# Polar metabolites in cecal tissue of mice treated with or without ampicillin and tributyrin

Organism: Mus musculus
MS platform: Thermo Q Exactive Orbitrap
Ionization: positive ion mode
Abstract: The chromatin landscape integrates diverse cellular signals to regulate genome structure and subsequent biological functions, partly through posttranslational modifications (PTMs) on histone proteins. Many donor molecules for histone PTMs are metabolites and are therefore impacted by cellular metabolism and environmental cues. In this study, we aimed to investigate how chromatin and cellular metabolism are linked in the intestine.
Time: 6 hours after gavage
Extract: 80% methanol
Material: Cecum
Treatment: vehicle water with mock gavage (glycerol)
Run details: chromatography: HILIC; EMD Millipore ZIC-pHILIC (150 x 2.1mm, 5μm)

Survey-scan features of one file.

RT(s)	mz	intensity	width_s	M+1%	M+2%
37	72.985	5.7e4	10	-	-
55	72.989	5.6e4	8	-	-
67	72.990	5.7e4	16	-	-
83	72.993	5.1e4	10	-	-
96	72.994	5.2e4	8	-	-
108	72.995	5.4e4	6	-	-
112	794.566	3.6e5	9	60	-
112	766.534	2.7e5	8	53	-
112	792.550	2.1e5	9	64	-
112	656.318	1.9e5	6	-	-
112	469.271	1.5e5	11	-	-
112	491.292	9.4e4	7	-	-
112	764.520	7.4e4	8	44	-
112	723.494	5.8e4	9	-	-
112	864.645	4.2e4	6	-	-
112	448.290	3.9e4	6	-	-
112	844.617	3.3e4	6	-	-
114	748.583	4.6e5	13	39	10
114	743.541	4.3e5	13	-	-
114	703.526	3.8e5	11	40	-
114	819.516	3.4e5	11	53	-
114	701.511	3.3e5	15	-	-
114	725.511	2.8e5	15	53	-
114	862.557	2.7e5	9	45	-
114	753.541	2.5e5	13	59	-
114	623.504	2.5e5	15	47	-
114	692.522	2.4e5	15	-	-
114	729.541	2.3e5	13	66	-
114	740.522	1.7e5	11	-	-
114	716.522	1.5e5	11	-	-
114	727.524	1.4e5	9	-	-
114	626.521	1.4e5	7	-	-
114	825.505	1.4e5	9	-	-
114	798.600	1.1e5	11	-	-
114	795.517	1.1e5	9	-	-
114	850.624	1.0e5	11	-	-
114	752.558	8.7e4	7	-	-
114	824.547	8.5e4	7	-	-
114	694.537	8.1e4	7	-	-
114	834.527	8.0e4	7	-	-
114	810.528	7.9e4	9	-	-
114	561.524	7.4e4	9	-	-
114	706.538	6.9e4	7	-	-
114	737.547	6.7e4	9	-	-
114	673.345	6.4e4	7	-	-
114	752.527	6.3e4	7	-	-
114	563.539	5.9e4	7	-	-
114	726.544	5.2e4	7	-	-
114	848.611	5.2e4	6	-	-
114	830.630	5.0e4	6	-	-
116	339.289	4.4e5	16	23	-
116	337.274	3.7e5	15	23	-
116	387.290	1.7e5	13	27	-
116	361.274	1.5e5	15	28	-
116	363.289	6.0e4	13	-	-
116	389.305	5.4e4	13	29	-
116	359.258	4.5e4	15	-	-
116	821.531	4.1e5	11	57	-
116	860.542	3.7e5	11	47	-
116	803.520	3.7e5	13	53	-
116	801.506	3.6e5	11	46	-
116	831.494	3.1e5	11	49	27
116	790.561	3.0e5	9	64	-
116	788.543	2.3e5	7	40	-
116	440.267	2.2e5	9	-	-
116	756.634	2.1e5	13	-	-
116	816.576	2.1e5	9	-	-
116	812.542	2.0e5	9	59	-
116	843.514	1.8e5	9	46	-
116	747.518	1.5e5	7	-	-
116	845.530	1.2e5	9	-	-
116	854.631	1.1e5	7	-	-
116	827.521	9.6e4	7	-	-
116	783.495	8.3e4	7	-	-
118	764.546	3.4e5	6	43	-
118	563.503	2.3e5	13	-	-
118	773.530	2.1e5	11	54	-
118	722.558	2.0e5	13	-	-
118	672.342	1.7e5	11	-	-
118	488.325	1.7e5	11	-	-
118	814.558	1.7e5	9	-	-
118	785.510	1.1e5	9	-	-
120	344.225	1.0e5	9	20	-
120	416.267	5.6e4	11	-	-
120	358.241	5.2e4	9	-	-
120	591.534	4.3e5	13	-	-
120	702.213	2.7e5	7	-	-
120	693.528	2.3e5	11	-	-
120	796.665	1.9e5	7	-	-
120	808.664	1.8e5	11	-	-
121	221.117	9.5e4	14	-	-
121	330.209	8.8e4	11	-	-
121	311.258	5.5e4	13	-	-
121	316.194	3.4e4	7	-	-
122	610.183	4.6e5	11	50	46
122	629.478	4.3e5	11	-	-
122	702.565	4.3e5	12	-	-
122	685.203	4.0e5	7	-	-
122	625.519	4.0e5	16	-	-
122	832.240	3.7e5	12	74	-
122	712.571	3.6e5	12	-	-
122	741.639	3.3e5	7	-	-
122	696.575	3.3e5	11	-	-
122	782.649	3.2e5	13	-	-
122	547.473	2.8e5	11	-	-
122	812.656	2.7e5	7	81	-
122	806.649	2.6e5	13	49	-
122	682.363	2.2e5	11	-	-
122	722.591	2.1e5	7	-	-
122	828.652	2.1e5	9	-	-
122	724.608	2.0e5	9	-	-
122	554.175	1.9e5	9	-	-
122	710.555	1.8e5	7	-	-
123	259.169	2.5e5	12	23	-
123	81.070	1.8e5	5	-	-
123	300.199	7.0e4	7	-	-
123	133.064	4.7e4	7	-	-
123	467.373	4.9e5	11	-	-
123	676.551	4.8e5	12	-	-
123	648.464	4.8e5	16	-	-
123	624.522	4.1e5	9	-	-
123	548.503	3.8e5	12	-	-
123	669.332	3.7e5	12	-	-
123	496.420	3.7e5	11	-	-
123	764.639	3.4e5	9	59	-
123	855.741	3.3e5	11	-	-
123	475.378	3.2e5	11	-	-
123	525.180	3.2e5	5	-	-
123	493.389	3.0e5	11	-	-
123	664.513	2.9e5	9	-	-
123	827.710	2.9e5	7	-	-
123	686.358	2.9e5	9	-	-
123	697.579	2.8e5	9	-	-
123	738.587	2.7e5	7	-	-
123	556.530	2.7e5	7	-	-
123	496.168	2.7e5	7	-	-
123	780.633	2.7e5	13	-	-
123	675.260	2.6e5	7	-	-
123	527.300	2.6e5	7	-	-
123	790.655	2.6e5	11	-	-
123	479.141	2.6e5	10	-	-
123	731.414	2.6e5	9	-	-
123	447.347	2.5e5	9	-	-
123	631.568	2.4e5	9	-	-
123	593.440	2.3e5	12	-	-
123	595.529	2.2e5	9	-	-
123	792.671	2.2e5	7	-	-
123	841.690	2.1e5	9	-	-
123	528.426	2.1e5	7	-	-
123	471.238	2.0e5	9	-	-
123	725.611	1.8e5	7	-	-
125	313.273	4.4e5	16	20	-
125	149.023	3.3e5	12	-	-
125	254.211	3.1e5	10	-	-
125	399.251	1.9e5	12	-	-
125	91.054	1.7e5	7	-	-
125	429.373	1.6e5	10	-	-
125	192.151	1.3e5	10	-	-
125	245.174	1.2e5	10	-	-
125	125.096	1.1e5	9	-	-
125	184.169	1.1e5	10	-	-
125	135.117	1.1e5	32	-	-
125	371.316	1.1e5	10	-	-
125	142.123	9.2e4	17	-	-
125	97.101	8.5e4	5	-	-
125	349.297	7.8e4	7	-	-
125	72.044	7.3e4	14	-	-
125	380.337	6.6e4	18	-	-
125	383.315	6.6e4	14	-	-
125	421.317	6.4e4	12	-	-
125	238.217	6.2e4	10	-	-
125	385.346	6.1e4	7	-	-
125	696.525	4.7e5	12	52	-
125	625.541	4.4e5	7	-	-
125	660.554	4.3e5	9	-	-
125	862.748	4.1e5	11	-	-
125	586.540	4.0e5	9	-	-
125	458.322	3.6e5	14	-	-
125	619.528	3.6e5	9	63	-
125	482.405	3.5e5	10	-	-
125	728.586	3.5e5	7	-	-
125	441.321	3.2e5	10	-	-
125	510.436	3.1e5	9	-	-
125	512.415	3.1e5	11	-	-
125	547.519	3.1e5	7	-	-
125	719.629	3.1e5	7	-	-
125	766.653	3.0e5	9	-	-
125	582.508	3.0e5	7	-	-
125	843.705	3.0e5	9	-	-
125	584.524	3.0e5	7	-	-
125	690.456	2.9e5	14	-	-
125	871.735	2.9e5	9	-	-
125	646.611	2.9e5	7	-	-
125	864.762	2.8e5	11	70	-
125	564.447	2.7e5	12	-	-
125	564.295	2.7e5	9	-	-
125	598.488	2.7e5	11	-	-
125	732.613	2.5e5	11	-	-
125	860.734	2.3e5	12	-	-
125	836.731	1.6e5	9	-	-
